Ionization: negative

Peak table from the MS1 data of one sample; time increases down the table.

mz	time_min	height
329.112	14.44	2.6e1
136.887	14.44	1.7e1
325.171	14.44	1.1e1
169.868	14.44	8.9e0
113.921	14.45	1.3e1
241.847	14.45	1.3e1
127.925	14.45	1.1e1
125.924	14.47	1.0e1
101.929	14.49	1.5e1
178.938	14.49	1.3e1
348.814	14.51	7.9e0
117.921	14.54	2.5e1
447.233	14.54	1.7e1
340.839	14.56	1.7e1
104.923	14.57	5.1e0
198.890	14.59	2.7e1
102.932	14.59	2.4e1
293.167	14.59	1.4e1
713.153	14.61	2.0e1
148.893	14.61	7.1e0
238.860	14.62	2.7e1
202.886	14.62	2.3e1
477.147	14.62	1.1e1
342.842	14.62	1.0e1
485.263	14.66	2.6e1
102.961	14.66	1.5e1
925.199	14.66	1.3e1
140.896	14.66	1.1e1
242.852	14.69	2.7e1
246.850	14.69	1.9e1
101.963	14.71	1.9e1
169.872	14.71	1.5e1
146.918	14.71	9.8e0
144.919	14.73	1.7e1
188.881	14.73	1.0e1
167.966	14.74	9.8e0
117.921	14.78	3.0e1
174.862	14.78	2.4e1
181.885	14.78	1.8e1
102.929	14.78	1.6e1
270.852	14.78	9.1e0
144.915	14.79	2.2e1
202.886	14.79	2.1e1
182.929	14.79	1.6e1
171.889	14.81	1.5e1
125.924	14.83	1.1e1
199.842	14.85	2.2e1
243.854	14.85	2.0e1
127.922	14.85	1.2e1
143.890	14.86	1.3e1
163.886	14.86	1.0e1
174.856	14.90	2.4e1
243.849	14.90	1.9e1
146.893	14.93	2.8e1
293.167	14.93	2.0e1
140.892	14.93	1.7e1
113.924	14.93	1.6e1
300.805	14.93	1.6e1
127.924	14.93	1.3e1
237.865	14.95	1.6e1
278.860	14.95	1.5e1
260.808	14.96	2.3e1
182.931	14.96	1.8e1
187.881	14.96	1.3e1
126.898	14.98	1.2e1
114.931	15.00	1.8e1
259.809	15.00	1.8e1
200.844	15.00	1.7e1
216.848	15.02	1.9e1
241.857	15.02	1.9e1
239.860	15.03	1.7e1
144.917	15.05	2.5e1
201.884	15.05	1.2e1
202.884	15.05	1.2e1
234.867	15.08	2.6e1
714.165	15.08	1.9e1
113.922	15.10	2.5e1
362.718	15.10	1.1e1
293.172	15.13	1.8e1
101.925	15.13	1.6e1
503.127	15.13	9.1e0
260.814	15.15	2.8e1
143.893	15.15	2.4e1
174.857	15.17	2.8e1
199.847	15.17	2.3e1
241.853	15.17	2.1e1
178.838	15.17	1.8e1
199.843	15.19	2.3e1
136.887	15.19	1.9e1
264.807	15.20	1.8e1
190.880	15.20	1.7e1
158.932	15.22	2.7e1
326.168	15.25	1.3e1
140.897	15.27	1.9e1
259.807	15.27	1.5e1
201.886	15.29	1.8e1
144.915	15.30	2.0e1
261.806	15.30	1.9e1
125.924	15.30	1.5e1
319.761	15.30	1.5e1
190.881	15.32	1.8e1
222.847	15.32	1.6e1
242.805	15.32	1.0e1
199.845	15.34	2.1e1
143.889	15.34	1.8e1
637.122	15.36	2.0e1
148.896	15.36	1.9e1
160.926	15.37	2.7e1
236.867	15.37	2.3e1
692.512	15.37	1.2e1
236.863	15.39	2.3e1
142.885	15.39	2.1e1
140.894	15.39	2.0e1
143.895	15.39	1.9e1
1002.233	15.39	1.0e1
239.860	15.41	2.7e1
258.813	15.41	1.9e1
477.139	15.41	1.8e1
264.810	15.42	1.7e1
237.861	15.44	3.0e1
187.878	15.44	2.0e1
475.143	15.44	1.5e1
148.892	15.44	1.5e1
178.841	15.46	2.7e1
322.774	15.46	1.8e1
182.983	15.46	1.2e1
245.813	15.47	1.1e1
637.125	15.49	2.0e1
278.976	15.49	1.5e1
501.112	15.49	1.2e1
114.929	15.51	2.4e1
242.808	15.51	1.2e1
199.846	15.54	2.8e1
113.920	15.54	2.7e1
167.870	15.54	1.5e1
174.861	15.56	2.5e1
474.132	15.56	1.1e1
476.144	15.58	1.4e1
132.916	15.58	1.4e1
198.890	15.59	2.2e1
260.806	15.59	2.2e1
145.890	15.59	1.7e1
593.121	15.63	1.7e1
174.856	15.63	1.7e1
805.582	15.63	1.7e1
457.299	15.63	1.2e1
577.049	15.63	1.1e1
298.806	15.63	1.1e1
176.848	15.66	2.2e1
262.809	15.66	2.1e1
167.872	15.68	2.0e1
503.126	15.68	1.4e1
160.930	15.70	1.9e1
242.812	15.71	1.3e1
293.163	15.73	1.8e1
261.808	15.73	1.3e1
403.149	15.75	3.0e1
255.226	15.75	2.6e1
126.903	15.75	1.8e1
219.973	15.75	1.7e1
259.806	15.75	1.4e1
178.883	15.75	1.1e1
283.771	15.75	1.0e1
505.144	15.75	9.1e0
198.888	15.76	2.1e1
143.891	15.76	1.7e1
123.897	15.76	8.1e0
196.895	15.78	1.4e1
178.836	15.81	2.8e1
261.812	15.83	1.2e1
140.894	15.85	1.2e1
116.186	15.85	1.1e1
242.864	15.88	2.4e1
114.932	15.88	1.9e1
219.975	15.88	1.7e1
260.813	15.88	1.6e1
201.846	15.90	2.3e1
169.978	15.90	1.4e1
236.861	15.90	1.4e1
158.930	15.90	1.2e1
142.886	15.92	2.1e1
169.869	15.92	1.9e1
593.132	15.92	1.8e1
143.893	15.92	1.6e1
174.854	15.92	1.5e1
499.337	15.93	2.4e1
216.844	15.95	2.8e1
198.889	15.95	2.1e1
145.890	15.95	1.2e1
237.866	15.95	1.2e1
691.506	15.97	2.1e1
278.974	15.97	2.0e1
125.923	15.97	1.4e1
238.859	15.98	2.1e1
806.603	15.98	1.1e1
268.771	15.98	1.0e1
160.930	15.98	1.0e1
125.927	16.00	1.1e1
158.888	16.02	2.7e1
102.930	16.02	1.7e1
